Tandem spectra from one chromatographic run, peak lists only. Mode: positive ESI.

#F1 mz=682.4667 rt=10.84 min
117.0950/43 375.2376/32 380.2484/30 389.2524/40 402.2616/37 409.2700/37 431.2827/49 433.2796/42 438.2917/46 447.2948/58 460.3047/42 467.3120/42 489.3217/38 491.3202/36 505.3355/44 549.3618/36 563.3781/40 607.4039/36 621.4191/49 665.4456/47 679.4612/56 682.4676/999

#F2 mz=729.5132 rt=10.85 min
117.0952/799 157.1260/381 175.1366/653 233.1778/429 389.2545/524 409.2704/433 417.2674/437 438.2912/454 446.2882/529 447.2952/656 475.3097/409 504.3296/479 505.3358/593 521.3318/393 563.3787/561 621.4211/591 637.4177/380 679.4612/560 695.4556/513 726.1603/754 726.4946/999 726.8297/615

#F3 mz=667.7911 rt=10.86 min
117.0949/44 175.1366/32 313.2015/28 351.2282/28 380.2487/48 389.2531/72 409.2695/66 409.7707/30 438.2909/75 438.7933/33 447.2950/95 467.3106/66 467.8126/31 496.3323/57 496.8332/31 505.3359/83 525.3531/39 554.3728/27 563.3781/73 621.4195/83 622.4242/28 667.7917/999

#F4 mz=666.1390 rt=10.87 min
117.0948/537 175.1367/384 186.1284/278 313.2013/282 331.2118/264 380.2480/467 389.2532/750 409.2691/585 409.7715/270 438.2903/697 438.7931/330 447.2951/999 467.3116/560 467.8137/312 496.3313/446 496.8330/287 505.3359/926 525.3530/350 563.3772/830 564.3815/261 621.4196/884 622.4236/316

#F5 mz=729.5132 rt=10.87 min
99.0850/535 117.0950/999 157.1261/587 175.1367/894 233.1780/631 389.2531/699 405.2479/571 417.2667/626 446.2865/679 447.2936/857 463.2884/550 475.3071/587 504.3287/628 505.3359/855 533.3513/544 563.3765/713 621.4207/753 637.4150/537 679.4600/750 695.4572/688 726.1589/871 726.4937/876

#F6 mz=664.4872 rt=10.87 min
117.0948/443 175.1368/374 186.1276/272 233.1782/262 313.2024/268 351.2281/274 371.2431/253 380.2487/449 389.2535/723 409.2689/668 438.2897/728 438.7927/330 447.2948/999 467.3118/674 467.8127/310 496.3313/538 505.3369/840 525.3531/378 554.3741/266 563.3774/786 621.4191/827 622.4217/251

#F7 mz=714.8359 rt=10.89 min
117.0945/612 175.1358/472 389.2524/369 409.2679/317 419.2616/451 438.2899/398 447.2931/508 453.2941/358 467.3106/370 477.3051/315 482.3161/443 496.3315/321 505.3360/460 563.3756/405 621.4171/422 651.4266/410 667.7898/330 679.4594/481 709.4706/393 711.4824/684 711.8192/999 712.1533/551

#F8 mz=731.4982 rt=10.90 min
117.0947/63 380.2487/42 388.2452/45 389.2520/59 405.2462/46 409.2689/52 417.2655/52 438.2896/49 446.2870/61 447.2930/73 467.3108/50 475.3074/67 496.3298/45 504.3279/66 505.3349/64 533.3483/46 562.3715/40 563.3762/62 621.4174/61 679.4598/67 695.4553/51 731.4986/999

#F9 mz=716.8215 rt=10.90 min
117.0951/68 366.2323/46 389.2521/57 395.2522/59 409.2693/53 419.2620/49 424.2741/77 438.2910/62 447.2927/63 453.2952/73 467.3123/54 477.3048/45 482.3160/87 496.3302/48 505.3350/68 511.3346/48 540.3586/55 563.3760/59 621.4172/64 679.4601/61 709.4730/66 716.8239/999

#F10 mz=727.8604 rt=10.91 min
117.0948/999 157.1254/501 175.1362/610 389.2518/690 405.2460/503 409.2683/662 417.2658/565 438.2893/609 446.2861/726 447.2924/768 467.3091/651 475.3070/666 496.3316/496 504.3293/686 505.3349/789 533.3503/567 563.3757/672 621.4177/638 679.4583/769 695.4537/574 725.4881/611 726.1563/606

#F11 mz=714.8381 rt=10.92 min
117.0952/999 175.1362/754 389.2519/696 395.2542/634 409.2689/624 419.2632/775 424.2738/726 438.2912/733 447.2951/946 453.2959/936 477.3038/676 482.3165/732 505.3358/894 511.3375/610 563.3776/895 621.4182/711 651.4298/675 679.4610/947 709.4725/843 711.4844/730 711.8193/939 712.1531/638

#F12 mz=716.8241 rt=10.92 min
117.0946/56 175.1367/52 380.2481/49 389.2532/54 395.2533/52 409.2698/59 419.2634/54 424.2748/66 438.2897/59 447.2960/69 453.2950/76 467.3109/48 477.3052/44 482.3166/68 505.3353/50 511.3378/58 563.3785/47 621.4194/59 651.4295/45 679.4600/66 709.4707/54 716.8249/999

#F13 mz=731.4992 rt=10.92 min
117.0949/59 175.1362/39 380.2466/42 388.2467/50 389.2539/57 409.2709/59 417.2678/64 438.2906/58 446.2876/66 447.2943/80 467.3100/58 475.3087/73 496.3311/43 504.3286/72 505.3351/61 533.3503/57 563.3782/59 621.4192/64 637.4138/40 679.4598/70 695.4553/45 731.5010/999

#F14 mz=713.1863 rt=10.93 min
117.0950/999 175.1367/697 380.2492/581 389.2534/666 395.2539/603 409.2686/693 419.2642/594 424.2749/822 438.2896/699 447.2951/908 453.2946/764 467.3113/735 477.3048/655 482.3163/786 505.3360/699 540.3579/580 563.3767/648 621.4193/623 651.4308/676 679.4604/815 709.4730/794 711.4834/760

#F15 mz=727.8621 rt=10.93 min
117.0951/878 175.1368/685 389.2531/578 405.2473/612 409.2705/554 417.2677/665 438.2906/527 446.2881/823 447.2942/999 467.3116/547 475.3074/748 504.3288/618 505.3352/729 533.3492/573 563.3792/692 621.4187/690 637.4138/512 679.4614/726 695.4575/558 701.8145/709 702.1491/659 725.4871/713

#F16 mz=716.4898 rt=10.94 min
117.0950/42 175.1368/31 389.2534/36 409.2698/39 419.2648/42 424.2742/38 438.2904/44 447.2948/42 453.2967/49 467.3111/35 477.3051/29 482.3168/46 496.3349/31 505.3373/40 511.3374/39 540.3577/29 563.3776/36 621.4178/38 651.4302/32 679.4625/46 709.4716/44 716.4905/999

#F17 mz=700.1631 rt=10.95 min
117.0951/271 175.1369/199 389.2543/199 431.2822/208 433.2792/225 438.2903/241 447.2962/261 460.3043/196 467.3122/193 489.3253/218 505.3376/199 563.3759/221 607.4065/203 621.4202/208 665.4464/213 679.4607/238 682.1337/175 682.4651/201 696.8076/592 697.1429/999 697.4761/577 697.8130/307

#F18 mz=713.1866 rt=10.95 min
117.0948/997 175.1367/800 389.2534/699 395.2535/819 409.2685/698 419.2651/780 424.2745/962 438.2918/910 447.2950/999 453.2950/891 467.3116/748 477.3074/644 482.3170/891 496.3327/688 505.3365/843 511.3381/832 563.3765/868 593.3872/657 621.4185/829 651.4306/743 679.4607/912 709.4733/993

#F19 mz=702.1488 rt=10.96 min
117.0947/85 175.1370/63 375.2380/60 389.2548/68 402.2608/71 409.2703/71 431.2828/87 433.2789/71 438.2910/80 447.2959/84 460.3028/82 467.3109/83 489.3237/75 491.3203/62 496.3329/61 505.3354/74 518.3444/64 607.4031/66 621.4197/79 679.4606/81 682.4677/90 702.1496/999

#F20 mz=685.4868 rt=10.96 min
117.0953/39 389.2533/42 409.2693/47 438.2899/38 447.2968/53 467.3113/42 505.3377/56 563.3756/45 621.4207/56 667.4583/105 667.7928/113 668.1273/48 679.4645/63 681.9529/46 682.1335/608 682.2012/56 682.4663/999 682.7091/49 682.8020/558 683.1369/306 683.4704/112 683.8076/42

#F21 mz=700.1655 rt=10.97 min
117.0953/566 175.1372/413 389.2547/360 402.2637/332 409.2715/357 431.2849/445 433.2798/461 447.2963/477 460.3044/427 467.3141/348 489.3246/465 491.3228/408 505.3374/480 549.3627/355 563.3804/422 607.4055/384 621.4200/426 665.4480/410 679.4622/537 696.8110/616 697.1450/999 697.4796/653

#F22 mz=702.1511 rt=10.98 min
117.0953/78 175.1370/50 375.2397/49 389.2546/59 402.2625/64 409.2705/68 431.2840/83 433.2800/60 438.2921/68 447.2959/79 460.3040/76 467.3119/80 489.3252/66 491.3196/49 496.3335/63 505.3366/57 563.3788/61 607.4050/49 621.4205/60 665.4480/59 679.4633/68 702.1518/999

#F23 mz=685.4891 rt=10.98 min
117.0954/71 380.2512/58 389.2548/73 409.2710/60 438.2934/74 447.2969/107 467.3130/84 496.3320/55 505.3365/87 563.3801/86 621.4193/100 667.4605/120 667.7948/106 668.1288/60 679.4637/112 681.9547/55 682.1351/608 682.2071/92 682.4687/999 682.8038/591 683.1384/293 683.4732/115

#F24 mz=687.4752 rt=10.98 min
117.0953/85 175.1373/64 351.2298/61 380.2503/125 389.2544/111 409.2707/133 438.2932/150 438.7935/67 447.2975/147 467.3139/119 496.3336/97 505.3372/120 525.3556/84 554.3747/62 563.3788/105 621.4221/125 667.4609/236 667.7933/253 668.1299/153 668.4644/61 679.4632/141 687.4763/999

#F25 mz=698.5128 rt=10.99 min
117.0953/923 175.1378/685 375.2394/608 389.2531/711 402.2638/720 409.2715/734 431.2838/933 433.2800/842 438.2916/773 447.2953/986 460.3047/999 467.3120/712 489.3251/717 491.3217/736 505.3375/801 518.3467/676 563.3791/669 607.4077/650 621.4211/795 665.4493/772 679.4635/859 696.8101/993

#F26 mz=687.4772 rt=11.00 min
117.0954/95 175.1380/70 313.2036/57 380.2511/94 389.2549/117 409.2729/133 438.2931/131 438.7944/67 447.2969/153 467.3134/120 467.8156/57 496.3352/91 496.8372/63 505.3407/120 525.3570/73 563.3806/117 621.4217/110 667.4619/164 667.7950/185 668.1313/88 679.4652/145 687.4778/999

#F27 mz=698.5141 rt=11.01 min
117.0958/976 175.1374/739 375.2410/693 389.2556/803 402.2633/746 409.2736/775 431.2850/978 433.2828/802 438.2924/909 447.2973/999 460.3049/932 467.3138/706 489.3255/888 491.3231/625 496.3364/634 505.3395/768 518.3484/607 563.3812/896 607.4089/730 621.4247/851 665.4483/713 679.4653/938

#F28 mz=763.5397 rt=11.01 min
117.0957/467 157.1261/240 175.1370/533 233.1784/251 410.2619/209 438.2950/256 439.2805/253 447.2987/300 468.3034/296 496.3320/209 497.3267/262 505.3390/252 526.3475/230 563.3804/259 621.4203/219 679.4673/244 716.4964/247 737.5045/332 760.1868/794 760.5211/999 760.8562/655 761.1881/235

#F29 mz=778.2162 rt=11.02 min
115.0803/392 117.0953/999 157.1275/597 175.1379/780 233.1788/410 403.2539/415 409.2737/445 432.2754/420 447.2971/566 461.2965/470 467.3153/385 490.3193/524 505.3383/500 519.3384/513 548.3632/418 563.3813/495 621.4237/530 679.4675/673 725.4698/450 737.5089/508 774.8613/602 775.1983/570

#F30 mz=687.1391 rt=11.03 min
117.0951/60 175.1368/44 380.2483/67 389.2534/69 409.2694/72 438.2905/90 438.7920/44 447.2945/107 467.3115/77 467.8120/41 496.3327/68 496.8323/34 505.3350/80 525.3531/53 554.3751/37 563.3774/64 621.4188/86 667.4561/49 667.7923/46 679.4598/101 680.4633/36 687.1392/999

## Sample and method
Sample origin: Mus musculus
Acquired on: impact
Health: Chagas disease (infected)
Latitude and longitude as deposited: 32.84 N, 117.26 W
Material: feces
Treatment: Trypanosoma cruzi infection (CL+Luc)
Extract: 50% methanol
Time: day 28 post-infection
Method: LC-MS C18 positive ESI, maXis Impact
Infection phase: post
Keywords: Chagas, fecal, Trypanosoma cruzi
